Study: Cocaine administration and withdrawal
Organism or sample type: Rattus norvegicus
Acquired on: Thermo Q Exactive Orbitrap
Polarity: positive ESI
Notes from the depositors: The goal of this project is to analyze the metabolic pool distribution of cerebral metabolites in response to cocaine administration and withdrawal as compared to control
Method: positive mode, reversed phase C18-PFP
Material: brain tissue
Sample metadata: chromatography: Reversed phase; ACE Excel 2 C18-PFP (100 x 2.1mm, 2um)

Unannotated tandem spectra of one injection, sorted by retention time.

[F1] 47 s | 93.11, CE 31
- ABUNDANT (20-100%): 75.08
- LESS ABUNDANT (5-20%): 57.13

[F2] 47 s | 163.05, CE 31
- ABUNDANT (20-100%): 144.07,107.07,116.09,145.12,117.06
- LESS ABUNDANT (5-20%): 89.09,127.15
- LOW ABUNDANCE (0-5%): 147.12,101.02,103.05,102.18,146.10,135.13,121.10,60.17,98.12,149.05

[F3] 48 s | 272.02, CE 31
- ABUNDANT (20-100%): 254.90
- LESS ABUNDANT (5-20%): 93.15

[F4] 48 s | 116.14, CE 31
- ABUNDANT (20-100%): 70.11

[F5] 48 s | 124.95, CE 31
- ABUNDANT (20-100%): 107.07,97.18,81.10,96.31,106.06
- LESS ABUNDANT (5-20%): 82.17,125.24,83.28,69.19,108.07,84.23,98.18,79.27,68.41,57.15,95.13
- LOW ABUNDANCE (0-5%): 58.27,67.20,92.98,109.04

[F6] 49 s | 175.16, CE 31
- ABUNDANT (20-100%): 112.07,129.03,157.07
- LOW ABUNDANCE (0-5%): 70.11,116.12,115.14,158.18

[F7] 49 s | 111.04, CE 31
- ABUNDANT (20-100%): 83.16,93.10,69.14
- LESS ABUNDANT (5-20%): 68.17,111.14,67.17,82.03,55.08,84.05
- LOW ABUNDANCE (0-5%): 94.07,95.19,70.15,57.36

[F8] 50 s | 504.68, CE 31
- ABUNDANT (20-100%): 324.79,486.46
- LESS ABUNDANT (5-20%): 405.84,487.23,415.07,251.95,390.59,330.10
- LOW ABUNDANCE (0-5%): 272.04,416.96,366.89,417.76,162.84,275.20

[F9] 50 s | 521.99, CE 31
- ABUNDANT (20-100%): 486.67,324.84
- LESS ABUNDANT (5-20%): 486.01,504.77,342.72,485.36
- LOW ABUNDANCE (0-5%): 503.96

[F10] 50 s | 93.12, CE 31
- ABUNDANT (20-100%): 75.18
- LESS ABUNDANT (5-20%): 57.12

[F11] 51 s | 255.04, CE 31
- ABUNDANT (20-100%): 123.08

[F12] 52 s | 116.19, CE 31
- ABUNDANT (20-100%): 70.09
- LOW ABUNDANCE (0-5%): 97.08,84.10

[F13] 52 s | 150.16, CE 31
- ABUNDANT (20-100%): 131.97,150.14,131.02,133.22,123.29
- LESS ABUNDANT (5-20%): 104.22,94.16,121.15,103.21,109.19,107.20,117.45,57.02,122.66
- LOW ABUNDANCE (0-5%): 115.03,108.09,93.34,148.05

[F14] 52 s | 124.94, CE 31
- ABUNDANT (20-100%): 107.07,97.18,106.04,82.14,81.18
- LESS ABUNDANT (5-20%): 108.17,125.14,83.20,69.27,96.13,68.33,109.09
- LOW ABUNDANCE (0-5%): 57.13,79.12,98.25,95.22,62.21,84.33,116.07

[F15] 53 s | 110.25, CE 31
- ABUNDANT (20-100%): 93.10
- LESS ABUNDANT (5-20%): 67.28,82.13,81.23
- LOW ABUNDANCE (0-5%): 88.15,68.19,83.14

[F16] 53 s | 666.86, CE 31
- ABUNDANT (20-100%): 648.40,647.70,533.16,631.17,616.30,264.09,582.78,604.91
- LESS ABUNDANT (5-20%): 620.51,547.47,280.25,486.47

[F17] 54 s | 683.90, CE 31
- ABUNDANT (20-100%): 486.43,487.14,648.68,428.95,574.48,504.81,525.30
- LESS ABUNDANT (5-20%): 325.29,563.28,253.47,359.21,585.02,620.83,538.03,445.39,324.42
- LOW ABUNDANCE (0-5%): 281.37,341.24

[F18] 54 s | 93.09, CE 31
- ABUNDANT (20-100%): 75.19
- LESS ABUNDANT (5-20%): 57.13

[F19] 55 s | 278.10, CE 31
- ABUNDANT (20-100%): 260.15

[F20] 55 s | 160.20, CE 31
- ABUNDANT (20-100%): 101.07,60.12
- LESS ABUNDANT (5-20%): 83.10
- LOW ABUNDANCE (0-5%): 102.15,55.12,61.19

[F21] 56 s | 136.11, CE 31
- ABUNDANT (20-100%): 107.13,136.06,89.19,93.10,118.05
- LESS ABUNDANT (5-20%): 108.20,117.09,119.02,109.22,90.19,91.22,79.16
- LOW ABUNDANCE (0-5%): 73.14,94.16,95.37,113.71,76.25

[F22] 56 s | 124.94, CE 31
- ABUNDANT (20-100%): 107.12,97.12,81.04
- LESS ABUNDANT (5-20%): 96.10,69.18,82.09,108.13,106.07,83.18,125.12,68.13,79.13
- LOW ABUNDANCE (0-5%): 95.05,98.08

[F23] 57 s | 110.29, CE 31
- ABUNDANT (20-100%): 93.11
- LESS ABUNDANT (5-20%): 82.21,67.13,83.18
- LOW ABUNDANCE (0-5%): 81.20

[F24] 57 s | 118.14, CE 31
- ABUNDANT (20-100%): 72.24

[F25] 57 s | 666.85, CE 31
- ABUNDANT (20-100%): 562.79,367.04,648.89,445.20,226.06,324.92,429.45,447.43,486.87
- LESS ABUNDANT (5-20%): 462.15

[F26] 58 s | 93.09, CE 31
- ABUNDANT (20-100%): 75.10
- LESS ABUNDANT (5-20%): 57.18

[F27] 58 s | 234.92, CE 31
- ABUNDANT (20-100%): 118.11
- LESS ABUNDANT (5-20%): 217.16
- LOW ABUNDANCE (0-5%): 72.20,179.19,191.08

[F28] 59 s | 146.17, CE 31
- ABUNDANT (20-100%): 128.13,87.10,104.09,129.17,86.23
- LESS ABUNDANT (5-20%): 127.12,60.18
- LOW ABUNDANCE (0-5%): 88.13,85.51,99.14,111.06,130.14,105.08

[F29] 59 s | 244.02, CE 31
- ABUNDANT (20-100%): 112.14

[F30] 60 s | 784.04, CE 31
- ABUNDANT (20-100%): 324.86,486.67
- LESS ABUNDANT (5-20%): 648.77,288.98,485.63,271.03
- LOW ABUNDANCE (0-5%): 504.67

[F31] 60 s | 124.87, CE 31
- ABUNDANT (20-100%): 107.10,97.14,106.06,81.13,69.14
- LESS ABUNDANT (5-20%): 82.24,83.05,68.16,108.16,57.16,96.16,95.21,79.25,125.16,67.16
- LOW ABUNDANCE (0-5%): 69.97,102.33,80.09

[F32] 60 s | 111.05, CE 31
- ABUNDANT (20-100%): 84.10,83.03,93.04,94.17,82.13,68.07,69.23,111.11,81.29
- LESS ABUNDANT (5-20%): 103.14,67.19,95.20
- LOW ABUNDANCE (0-5%): 102.14,103.90,90.06,85.06

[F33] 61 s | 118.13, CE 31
- ABUNDANT (20-100%): 72.09

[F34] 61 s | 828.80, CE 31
- ABUNDANT (20-100%): 810.81,766.09,527.50,486.96,603.29,811.47,542.05,686.30
- LESS ABUNDANT (5-20%): 648.41

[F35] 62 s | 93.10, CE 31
- ABUNDANT (20-100%): 75.20
- LESS ABUNDANT (5-20%): 57.10

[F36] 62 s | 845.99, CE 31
- ABUNDANT (20-100%): 666.87,475.96,787.18,829.04,708.76,785.55,810.88,504.79,486.44,673.73

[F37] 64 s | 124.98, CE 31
- ABUNDANT (20-100%): 107.11,97.12,81.17
- LESS ABUNDANT (5-20%): 108.23,69.15,106.31,82.25,96.21,68.12,79.13,83.13
- LOW ABUNDANCE (0-5%): 97.96,57.22,84.20,125.16,95.04,67.05

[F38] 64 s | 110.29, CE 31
- ABUNDANT (20-100%): 93.14
- LESS ABUNDANT (5-20%): 83.06,82.19,68.26
- LOW ABUNDANCE (0-5%): 55.25,110.56,81.40,69.18,95.05

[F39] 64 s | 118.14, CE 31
- ABUNDANT (20-100%): 72.12

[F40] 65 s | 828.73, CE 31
- ABUNDANT (20-100%): 810.90,648.24,810.06,486.62,324.85,729.70
- LESS ABUNDANT (5-20%): 772.77,286.31,504.19,765.20,323.78
